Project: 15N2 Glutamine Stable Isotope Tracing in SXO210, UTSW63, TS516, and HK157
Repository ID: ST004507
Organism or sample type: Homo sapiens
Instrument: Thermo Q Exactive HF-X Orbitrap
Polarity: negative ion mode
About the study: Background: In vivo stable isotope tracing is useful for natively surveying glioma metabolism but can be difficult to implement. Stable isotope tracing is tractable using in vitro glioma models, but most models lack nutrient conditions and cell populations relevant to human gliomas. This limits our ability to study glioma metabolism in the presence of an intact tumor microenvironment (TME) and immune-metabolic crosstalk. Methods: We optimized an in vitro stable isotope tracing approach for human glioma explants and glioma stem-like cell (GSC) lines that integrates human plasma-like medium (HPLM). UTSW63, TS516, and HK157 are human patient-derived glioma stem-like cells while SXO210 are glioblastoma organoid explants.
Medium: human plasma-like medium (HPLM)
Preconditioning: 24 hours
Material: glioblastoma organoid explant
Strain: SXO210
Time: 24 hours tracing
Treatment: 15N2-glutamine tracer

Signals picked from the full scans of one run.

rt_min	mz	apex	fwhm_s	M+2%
11.36	315.848	1.2e5	9	-
11.36	320.850	7.3e4	10	-
11.38	162.893	4.5e5	10	-
11.38	156.895	2.6e5	10	-
11.38	164.895	1.7e5	10	-
11.38	312.850	8.6e4	9	-
11.40	109.041	3.2e5	10	-
11.40	422.087	1.1e5	9	-
11.40	165.037	1.0e5	9	-
11.40	106.043	7.4e4	19	-
11.40	124.051	5.7e4	10	-
11.42	136.051	8.2e4	18	-
11.42	118.041	6.5e4	41	-
11.42	368.999	5.7e4	12	-
11.44	116.928	5.3e5	26	-
11.44	92.011	7.6e4	16	-
11.44	165.040	6.0e4	5	-
11.50	338.984	7.1e4	8	-
11.52	232.924	7.3e5	7	-
11.52	154.947	6.7e5	11	-
11.52	325.184	3.0e5	5	-
11.52	173.957	2.7e5	14	-
11.52	311.169	2.7e5	5	-
11.52	292.891	2.0e5	5	-
11.52	167.026	2.0e5	31	-
11.52	310.902	1.7e5	7	-
11.52	233.924	1.6e5	9	-
11.52	370.869	1.5e5	11	-
11.52	77.040	1.4e5	8	-
11.52	286.912	1.3e5	5	-
11.52	339.200	1.2e5	6	-
11.52	155.947	8.7e4	7	-
11.52	292.946	7.6e4	7	-
11.54	284.267	2.2e5	15	-
11.54	120.057	5.6e4	7	-
11.56	106.041	9.8e5	21	-
11.56	164.979	7.7e5	12	-
11.56	83.025	7.4e5	18	-
11.56	101.024	5.9e5	25	-
11.56	91.030	2.0e5	5	-
11.56	225.250	1.3e5	29	-
11.56	121.039	8.5e4	16	-
11.62	165.983	5.7e4	12	-
11.69	164.980	6.7e5	8	-
11.69	99.009	8.5e4	6	-
11.71	124.004	7.9e4	5	-
11.77	195.906	8.9e5	13	4
11.81	134.894	8.2e5	15	-
11.81	165.059	8.2e5	4	-
11.81	264.944	8.0e5	21	-
11.81	165.015	5.6e5	12	-
11.81	350.860	3.5e5	17	11
11.81	136.891	2.5e5	17	-
11.81	191.020	1.5e5	24	-
11.81	165.027	1.4e5	14	-
11.81	165.010	1.2e5	6	-
11.81	165.006	1.2e5	8	-
11.81	99.926	8.0e4	19	-
11.81	353.028	6.6e4	24	-
11.81	119.011	6.5e4	9	-
11.81	165.984	5.6e4	9	-
11.83	273.883	5.3e5	19	-
11.83	194.908	3.5e5	13	44
11.83	93.034	3.1e5	11	-
11.83	165.032	1.6e5	6	-
11.83	274.880	1.6e5	21	-
11.83	165.007	1.2e5	18	-
11.83	165.035	1.2e5	13	-
11.83	194.854	9.0e4	8	-
11.83	194.900	8.4e4	8	-
11.85	121.054	2.1e5	6	-
11.91	164.980	6.5e5	9	-
11.91	77.040	1.4e5	22	-
11.91	165.030	1.2e5	7	-
11.91	265.944	9.2e4	18	-
11.91	194.856	8.7e4	7	-
11.91	269.212	5.7e4	6	-
11.99	146.046	2.0e5	5	-
12.01	119.059	1.2e5	5	-
12.09	339.200	9.4e4	22	-
12.09	121.038	5.7e4	11	-
12.11	165.058	9.1e5	8	-
12.11	165.016	4.1e5	8	-
12.11	165.027	1.7e5	7	-
12.11	77.040	1.6e5	7	-
12.11	165.002	1.4e5	16	-
12.11	137.996	1.2e5	7	-
12.11	202.943	8.7e4	7	-
12.11	127.001	7.0e4	16	-
12.11	112.040	5.4e4	5	-
12.11	80.012	5.3e4	9	-
12.18	101.024	4.1e5	35	-
12.18	105.019	1.6e5	18	-
12.18	146.046	1.0e5	7	-
12.18	116.072	7.5e4	6	-
12.18	131.071	5.4e4	16	-
12.20	164.980	8.7e5	13	-
12.20	121.055	1.4e5	8	-
12.20	194.900	1.4e5	8	-
12.20	121.034	7.0e4	9	-
12.22	116.905	1.7e5	8	-
12.22	154.960	1.3e5	13	-
12.22	176.895	1.2e5	6	-
12.22	196.970	5.4e4	13	-
12.24	164.979	7.0e5	6	-
12.24	116.930	1.6e5	5	-
12.24	246.981	1.1e5	12	-
12.26	116.935	6.4e4	8	-
12.30	311.169	2.1e5	10	-
12.30	325.184	1.9e5	10	-
12.30	227.101	1.4e5	12	-
12.30	136.991	1.4e5	12	-
12.30	348.001	1.2e5	13	-
12.30	316.890	1.1e5	9	-
12.30	90.971	9.5e4	7	-
12.30	217.854	9.3e4	8	-
12.30	278.929	8.1e4	9	-
12.30	338.989	7.5e4	19	-
12.30	236.887	6.9e4	12	-
12.30	140.035	6.8e4	15	-
12.30	313.053	5.5e4	10	-
12.32	114.934	8.0e5	5	-
12.32	350.860	7.8e5	6	13
12.32	136.892	7.4e5	5	-
12.32	145.098	6.5e5	10	-
12.32	93.035	5.0e5	5	-
12.32	216.854	4.9e5	5	-
12.32	294.831	3.8e5	7	-
12.32	274.880	3.7e5	5	-
12.32	270.889	3.5e5	10	-
12.32	265.944	3.3e5	7	-
12.32	77.040	3.2e5	5	-
12.32	135.895	3.0e5	9	-
12.32	214.981	3.0e5	5	-
12.32	94.993	2.9e5	6	-
12.32	99.926	2.8e5	5	-
12.32	232.924	2.6e5	5	-
12.32	225.249	2.5e5	9	-
12.32	114.936	2.3e5	5	-
12.32	208.934	2.1e5	6	-
12.32	173.957	2.0e5	12	-
12.32	123.902	2.0e5	7	-
12.32	217.003	1.9e5	13	-
12.32	191.020	1.9e5	6	-
12.32	198.954	1.8e5	10	-
12.32	158.970	1.7e5	7	-
12.32	96.960	1.7e5	20	-
12.32	144.975	1.6e5	6	-
12.32	122.022	1.6e5	7	-
12.32	132.900	1.6e5	8	-
12.32	262.950	1.5e5	7	-
12.32	174.955	1.5e5	6	-
12.32	265.148	1.4e5	10	-
12.32	133.014	1.3e5	5	-
12.32	99.009	1.3e5	36	-
12.32	124.007	1.3e5	13	-
12.32	290.894	1.1e5	10	-
12.32	114.980	1.1e5	12	-
12.32	159.893	1.1e5	6	-
12.32	132.030	1.0e5	9	-
12.32	343.995	1.0e5	9	-
12.32	157.994	9.7e4	9	-
12.32	416.962	9.4e4	10	-
12.32	158.989	9.0e4	25	-
12.32	137.892	9.0e4	7	-
12.32	181.014	8.9e4	6	-
12.32	428.838	8.9e4	9	-
12.32	147.030	8.6e4	15	-
12.32	163.061	8.4e4	8	-
12.32	281.249	6.9e4	13	-
12.32	330.034	5.9e4	15	-
12.32	327.181	5.7e4	8	-
12.32	302.948	5.7e4	13	-
12.32	300.491	5.7e4	12	-
12.32	165.897	5.5e4	9	-
12.34	101.024	4.8e5	20	-
12.34	156.998	1.5e5	6	-
12.34	164.011	1.4e5	12	-
12.34	240.970	1.1e5	13	-
12.34	159.066	7.9e4	125	-
12.34	163.004	7.3e4	13	-
12.34	123.056	5.4e4	20	-
12.36	99.020	6.8e4	24	-
12.42	75.009	5.2e5	6	-
12.42	120.038	4.6e5	6	-
12.42	73.029	4.0e5	7	-
12.42	119.036	3.7e5	8	-
12.42	225.250	1.9e5	5	-
12.42	72.993	1.9e5	13	-
12.42	106.041	1.8e5	14	-
12.42	116.035	1.6e5	6	-
12.42	119.059	1.5e5	10	-
12.42	119.031	9.0e4	13	-
12.42	85.029	8.6e4	20	-
12.42	103.040	8.0e4	7	-
12.42	297.153	8.0e4	10	-
12.42	92.975	8.0e4	30	-
12.42	185.118	7.5e4	9	-
12.42	112.015	5.5e4	16	-
12.44	209.009	1.3e5	13	-
12.44	116.931	5.5e4	13	-
12.51	165.058	7.4e5	10	-
12.51	83.025	1.3e5	8	-
12.53	116.952	7.7e4	38	-
12.53	274.887	7.5e4	49	-
12.53	196.065	6.0e4	22	-
12.55	75.009	3.8e5	9	-
12.55	94.993	2.7e5	7	-
12.55	124.004	8.6e4	19	-
12.55	242.176	7.6e4	9	-
12.55	162.893	5.9e4	15	-
12.57	116.931	1.0e5	9	-
12.57	116.934	9.3e4	7	-
12.57	154.062	8.4e4	28	-
12.57	165.002	7.7e4	12	-
12.57	418.901	5.7e4	8	-
12.61	131.082	1.7e5	21	-
12.61	112.937	1.6e5	8	-
12.61	137.035	5.8e4	22	-
12.61	112.040	5.4e4	27	-
12.63	292.891	7.6e4	19	-
12.63	233.154	5.7e4	13	-
12.67	77.040	2.1e5	13	-
12.67	165.011	1.3e5	9	-
12.67	271.105	7.2e4	16	-
12.67	72.009	6.0e4	37	-
12.71	173.104	1.0e6	21	-
12.71	165.015	9.2e5	21	-
12.71	121.054	3.1e5	22	-
12.71	74.025	2.6e5	16	-
12.71	165.002	1.9e5	9	-
12.71	165.578	7.9e4	9	-
12.71	187.097	7.2e4	22	-
12.71	147.030	7.2e4	15	-
12.73	94.993	2.8e5	13	-
12.73	100.985	2.0e5	16	-
12.73	157.006	8.1e4	10	-
12.75	232.979	5.0e5	23	-
12.75	165.057	4.4e5	12	-
12.75	232.924	4.1e5	27	-
12.75	77.040	3.8e5	8	-
12.75	173.957	3.5e5	26	-
12.75	165.036	2.8e5	13	-
12.75	225.248	2.4e5	5	-
12.75	194.909	2.3e5	17	-
12.75	255.107	1.7e5	22	-
12.75	276.931	1.5e5	65	-
12.75	125.899	1.4e5	12	-
12.75	194.856	1.2e5	18	-
12.75	123.036	1.2e5	9	-
12.75	286.912	1.2e5	10	-
12.75	127.897	1.1e5	21	-
12.75	115.004	1.1e5	6	-
12.75	135.045	1.1e5	9	-
12.75	157.050	1.1e5	16	-
12.75	194.900	1.0e5	9	-
12.75	161.045	9.4e4	43	-
12.75	235.953	9.3e4	9	-
12.75	292.946	8.7e4	12	-
12.75	318.921	8.7e4	7	-
12.75	310.902	8.0e4	30	-
12.75	164.148	6.3e4	8	-
12.75	118.051	5.9e4	12	-
12.75	130.087	5.9e4	38	-
12.75	177.040	5.7e4	15	-
12.77	330.034	7.6e4	10	-
12.79	155.004	2.0e5	20	-
12.79	96.977	8.5e4	5	-
12.79	123.020	6.8e4	21	-
12.79	280.957	6.4e4	10	-
12.80	178.972	1.2e5	15	-
12.80	194.957	1.0e5	30	-
12.80	240.871	6.3e4	9	-
12.80	302.947	6.1e4	23	-
12.82	89.024	9.6e5	29	-
12.82	99.006	9.0e5	6	-
12.82	172.970	3.1e5	15	-
12.82	165.007	2.5e5	21	-
12.82	137.035	6.5e4	9	-
12.82	204.913	6.3e4	8	-
12.82	115.015	5.4e4	9	-
12.84	166.054	5.6e5	31	-
12.84	121.005	4.9e5	13	-
12.84	165.005	2.3e5	12	-
12.84	165.033	2.2e5	7	-
12.84	121.027	2.2e5	13	-
12.84	111.009	9.3e4	16	-
12.84	121.021	7.4e4	18	-
12.84	168.989	5.9e4	34	-
12.84	155.947	5.6e4	28	-
12.86	126.031	1.2e5	10	-
12.86	89.026	8.5e4	34	-
12.86	242.985	7.0e4	67	-
12.86	352.925	6.2e4	12	-
12.86	88.988	5.5e4	20	-
12.88	298.931	5.4e4	14	-
12.92	139.007	8.6e4	22	-
12.92	238.108	7.8e4	21	-
12.92	510.876	6.0e4	14	-
12.92	269.212	5.6e4	36	-
12.94	191.020	4.7e5	16	-
12.94	94.993	4.1e5	17	-
12.94	216.051	3.2e5	9	-
12.94	364.026	2.9e5	12	-
12.94	256.236	2.7e5	36	-
12.94	111.009	1.8e5	8	-
12.94	424.036	1.7e5	10	-
12.94	119.011	1.5e5	29	-
12.94	194.909	1.4e5	10	-
12.94	132.030	1.1e5	14	-
12.94	135.971	9.6e4	21	-
12.94	663.114	9.3e4	7	-
12.94	153.030	8.5e4	102	-
12.94	483.985	8.1e4	15	-
12.94	261.073	7.6e4	27	-
12.94	196.065	7.0e4	13	-
12.94	154.966	6.8e4	30	-
12.96	358.018	6.0e5	9	-
12.96	284.041	4.9e5	9	-
12.96	419.987	4.6e5	8	-
12.96	196.061	3.5e5	10	-
12.96	306.076	2.9e5	121	-
12.96	184.984	2.1e5	121	-
12.96	225.249	2.0e5	20	-
12.96	85.004	1.8e5	15	-
12.96	401.982	1.4e5	15	-
12.96	502.013	1.3e5	7	-
12.96	133.014	1.3e5	37	-
12.96	335.902	8.7e4	7	-
12.96	300.491	7.3e4	21	-
12.96	535.996	6.2e4	8	-
12.96	112.004	5.8e4	54	-
12.96	362.031	5.5e4	8	-
12.96	80.017	5.4e4	7	-
12.98	380.000	3.0e5	10	-
12.98	159.527	2.1e5	10	-
12.98	164.011	1.9e5	37	-
12.98	336.898	1.7e5	72	-
12.98	172.061	1.4e5	8	-
12.98	386.008	1.2e5	14	-
12.98	212.075	1.1e5	8	-
12.98	170.997	1.1e5	61	-
12.98	477.977	7.1e4	13	-
12.98	417.956	7.0e4	13	-
12.98	179.017	5.5e4	9	-
13.00	165.031	2.6e5	10	-
13.00	147.946	1.4e5	20	-
13.00	164.463	7.2e4	9	-
13.00	165.579	6.5e4	7	-
13.00	125.024	5.4e4	24	-
13.02	165.015	8.8e5	9	-
13.02	165.007	2.4e5	16	-
13.02	143.108	1.3e5	16	-
13.02	99.009	1.2e5	16	-
13.02	440.008	1.1e5	8	-
13.02	462.003	9.1e4	12	-
13.02	128.037	5.4e4	24	-
13.09	98.025	3.2e5	5	-
13.09	284.267	2.5e5	128	-
13.09	96.009	1.5e5	88	-
13.09	109.041	1.5e5	7	-
13.09	86.025	9.0e4	21	-
13.09	137.035	8.2e4	18	-
13.09	99.020	8.0e4	17	-
13.09	84.009	6.2e4	23	-
13.11	114.936	3.2e5	113	-
13.11	119.011	1.3e5	10	-
13.11	165.982	1.1e5	45	-
13.11	116.959	8.8e4	95	-
13.11	165.098	7.1e4	31	-
13.11	154.965	6.0e4	18	-
13.11	237.091	5.8e4	39	-
13.11	370.935	5.7e4	13	-
13.13	99.006	9.2e5	6	-
13.13	77.040	2.4e5	14	-
13.13	165.036	1.9e5	7	-
13.13	196.976	1.4e5	10	-
13.13	156.005	1.4e5	85	-
13.13	158.989	1.3e5	9	-
13.13	116.934	1.3e5	65	-
13.13	338.984	1.3e5	13	-
13.13	199.170	1.2e5	55	-
13.13	286.912	9.2e4	8	-
13.13	96.977	6.7e4	33	-
13.13	241.217	6.4e4	100	-
13.13	438.900	5.6e4	16	-
13.15	196.983	8.1e4	42	-
13.15	80.917	7.4e4	16	-
13.15	155.037	6.0e4	32	-
13.17	165.023	9.0e5	89	-
13.17	165.001	2.3e5	6	-
13.17	163.061	9.9e4	44	-
13.17	265.944	5.8e4	21	-
13.17	434.928	5.6e4	35	-
13.19	165.028	2.1e5	7	-
13.21	177.040	7.1e4	20	-
13.21	99.926	6.7e4	7	-
13.21	239.140	6.1e4	18	-
13.25	258.921	2.3e5	105	-
13.25	236.918	8.2e4	31	-
